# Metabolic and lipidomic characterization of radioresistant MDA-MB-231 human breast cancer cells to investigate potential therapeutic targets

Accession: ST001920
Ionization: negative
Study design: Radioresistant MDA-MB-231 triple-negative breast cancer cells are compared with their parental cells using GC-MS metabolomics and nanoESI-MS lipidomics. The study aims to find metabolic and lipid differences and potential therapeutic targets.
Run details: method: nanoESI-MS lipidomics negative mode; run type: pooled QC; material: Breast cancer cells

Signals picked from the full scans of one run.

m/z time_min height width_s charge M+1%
561.0 0.46 7.4e3 6 - -
536.6 0.47 9.1e3 1 - -
616.0 0.47 6.5e3 4 - -
563.8 0.47 1.1e4 2 - -
608.0 0.47 6.1e3 6 - -
788.5 0.47 1.1e4 7 1 55
786.1 0.48 1.3e4 18 - -
785.6 0.48 1.1e4 2 - -
760.5 0.48 8.2e3 9 - -
808.2 0.48 6.1e3 11 - -
535.0 0.48 1.0e4 5 - -
611.1 0.48 6.5e3 15 - -
564.1 0.49 1.2e4 4 - -
537.0 0.49 1.3e4 6 - -
584.5 0.49 1.1e4 3 - -
786.8 0.49 8.8e3 6 - -
566.1 0.49 7.9e3 8 1 59
885.6 0.49 9.5e3 4 - -
807.6 0.49 7.0e3 24 - -
760.7 0.49 6.2e3 2 - -
534.5 0.49 6.2e3 6 - -
582.8 0.49 6.0e3 12 - -
787.8 0.50 8.2e3 3 - -
747.6 0.50 7.1e3 7 - -
564.7 0.51 8.7e3 2 - -
565.0 0.51 1.3e4 5 1 52
584.0 0.51 8.5e3 6 - -
558.9 0.52 6.7e3 4 - -
584.4 0.52 9.5e3 1 - -
568.2 0.52 6.4e3 7 - -
786.5 0.53 7.6e3 1 - -
535.1 0.53 9.5e3 4 - -
785.6 0.54 9.0e3 5 - -
561.0 0.54 7.3e3 10 - -
586.8 0.54 8.9e3 16 - -
565.0 0.54 1.1e4 3 - -
564.0 0.54 1.1e4 3 - -
537.2 0.54 9.4e3 1 1 40
584.2 0.54 8.9e3 5 - -
562.4 0.55 8.2e3 1 - -
536.0 0.55 6.7e3 16 - -
539.1 0.55 6.3e3 6 - -
562.4 0.55 1.2e4 4 - -
563.7 0.55 7.9e3 1 - -
586.4 0.56 7.6e3 8 - -
885.6 0.56 8.6e3 3 - -
807.9 0.56 6.6e3 22 - -
537.0 0.56 1.2e4 5 - -
558.8 0.56 6.3e3 2 - -
585.7 0.56 6.2e3 1 - -
608.9 0.56 7.1e3 16 - -
584.1 0.57 6.7e3 2 - -
535.0 0.57 9.3e3 3 - -
568.1 0.57 6.1e3 3 - -
593.9 0.57 7.7e3 1 - -
760.4 0.57 7.5e3 4 - -
786.9 0.57 8.9e3 10 - -
562.2 0.58 8.5e3 2 - -
566.0 0.58 7.6e3 7 - -
609.1 0.58 6.5e3 6 - -
787.7 0.58 6.4e3 3 - -
565.0 0.58 1.2e4 8 - -
786.1 0.59 1.2e4 14 - -
786.5 0.59 8.8e3 1 - -
563.0 0.59 1.6e4 5 1 56
786.1 0.59 1.2e4 14 - -
586.1 0.59 7.4e3 12 - -
887.6 0.59 6.3e3 6 - -
585.2 0.59 1.2e4 3 - -
788.4 0.59 1.1e4 9 - -
564.8 0.60 8.6e3 2 - -
885.5 0.60 9.0e3 5 - -
584.9 0.60 1.4e4 8 - -
594.2 0.61 1.1e4 9 - -
559.0 0.61 6.4e3 9 - -
535.1 0.61 9.2e3 4 - -
585.6 0.61 9.5e3 2 - -
586.7 0.61 7.9e3 17 - -
536.6 0.61 1.0e4 3 - -
786.5 0.62 8.9e3 1 - -
584.7 0.62 1.3e4 10 - -
561.1 0.62 7.2e3 1 - -
785.1 0.63 6.5e3 5 - -
563.4 0.63 1.2e4 1 - -
561.1 0.63 7.2e3 11 - -
807.5 0.63 6.2e3 5 - -
537.2 0.63 1.1e4 1 - -
594.1 0.63 1.1e4 6 - -
564.3 0.64 1.2e4 4 - -
566.0 0.64 6.9e3 11 - -
747.6 0.64 6.8e3 13 - -
760.0 0.64 8.4e3 9 - -
594.3 0.64 9.9e3 2 - -
609.0 0.64 8.0e3 13 - -
583.1 0.64 6.6e3 7 - -
886.5 0.65 6.1e3 6 - -
559.1 0.65 6.0e3 6 - -
564.1 0.65 1.2e4 19 - -
785.6 0.65 1.1e4 1 - -
534.8 0.65 8.2e3 5 - -
789.3 0.65 6.2e3 5 1 71
885.6 0.66 1.1e4 6 - -
593.9 0.66 7.7e3 1 - -
789.1 0.66 7.6e3 9 - -
536.1 0.66 7.2e3 8 - -
610.6 0.66 6.7e3 33 - -
788.3 0.66 1.2e4 11 - -
562.4 0.67 9.4e3 3 - -
761.1 0.67 6.8e3 16 - -
537.0 0.67 1.1e4 11 - -
610.4 0.67 7.4e3 21 - -
582.8 0.67 6.8e3 6 - -
563.2 0.68 1.6e4 4 - -
564.1 0.68 1.3e4 14 - -
585.8 0.68 6.8e3 4 - -
565.2 0.68 1.1e4 5 1 57
786.3 0.69 1.1e4 4 - -
760.2 0.69 9.0e3 16 - -
610.5 0.69 6.2e3 6 - -
537.1 0.69 1.2e4 11 - -
788.4 0.69 1.2e4 5 1 46
785.5 0.69 8.8e3 3 - -
558.8 0.69 6.3e3 3 - -
787.2 0.70 7.7e3 10 - -
536.0 0.70 6.1e3 8 - -
564.9 0.70 1.2e4 9 - -
535.1 0.70 1.1e4 9 1 53
564.6 0.70 8.8e3 1 - -
562.4 0.71 8.8e3 1 - -
584.1 0.71 8.0e3 5 - -
594.1 0.72 1.0e4 7 - -
611.2 0.72 6.1e3 6 - -
785.5 0.72 1.0e4 5 - -
564.4 0.72 9.9e3 4 - -
563.0 0.72 1.8e4 11 - -
787.1 0.72 1.0e4 25 - -
559.1 0.72 7.5e3 7 - -
747.7 0.73 7.6e3 3 1 68
566.1 0.73 7.8e3 12 - -
587.2 0.73 7.7e3 3 - -
585.9 0.73 7.1e3 4 - -
585.2 0.73 1.1e4 2 - -
564.7 0.73 9.2e3 2 - -
586.3 0.73 7.0e3 2 - -
561.2 0.73 6.8e3 7 - -
789.2 0.73 6.0e3 10 - -
610.9 0.74 6.2e3 13 - -
584.9 0.74 1.5e4 8 - -
887.6 0.75 7.6e3 7 1 40
760.2 0.75 7.4e3 3 - -
885.6 0.75 9.2e3 5 - -
535.0 0.75 9.0e3 5 - -
565.3 0.75 9.8e3 1 - -
562.1 0.75 7.8e3 9 - -
786.4 0.75 1.2e4 3 - -
608.3 0.75 6.3e3 12 - -
616.1 0.75 6.2e3 8 - -
582.3 0.76 6.0e3 7 - -
788.6 0.76 9.8e3 4 - -
760.7 0.76 7.5e3 4 - -
560.9 0.76 6.8e3 6 - -
596.2 0.76 6.4e3 6 1 49
595.2 0.76 6.1e3 13 - -
610.4 0.76 6.6e3 4 - -
558.6 0.76 6.3e3 2 - -
786.1 0.77 1.3e4 18 - -
760.3 0.77 8.5e3 15 - -
561.1 0.77 6.7e3 1 - -
562.4 0.77 8.3e3 3 - -
788.1 0.77 1.1e4 5 - -
807.9 0.77 6.4e3 24 - -
559.0 0.78 6.9e3 6 - -
563.3 0.78 1.4e4 1 - -
584.4 0.78 9.9e3 3 - -
586.9 0.78 8.6e3 10 - -
785.6 0.78 1.2e4 5 - -
760.0 0.79 6.8e3 1 - -
585.9 0.79 6.6e3 3 - -
807.7 0.79 6.3e3 7 - -
561.3 0.79 7.3e3 7 - -
885.6 0.79 8.9e3 2 1 51
558.9 0.79 6.3e3 9 1 59
585.0 0.79 1.4e4 3 - -
787.8 0.80 6.3e3 1 - -
583.2 0.80 6.2e3 2 - -
788.5 0.80 9.9e3 3 - -
885.5 0.80 8.2e3 1 1 55
747.6 0.80 6.1e3 3 - -
583.8 0.80 6.5e3 4 - -
535.7 0.80 6.3e3 3 - -
596.2 0.81 6.2e3 6 - -
566.4 0.81 6.1e3 2 - -
587.0 0.81 8.2e3 5 - -
562.7 0.81 1.3e4 1 - -
561.9 0.82 7.7e3 8 - -
887.6 0.82 7.2e3 5 - -
585.0 0.82 1.3e4 2 - -
608.7 0.82 6.3e3 12 - -
535.0 0.82 9.7e3 11 - -
584.2 0.82 9.4e3 6 - -
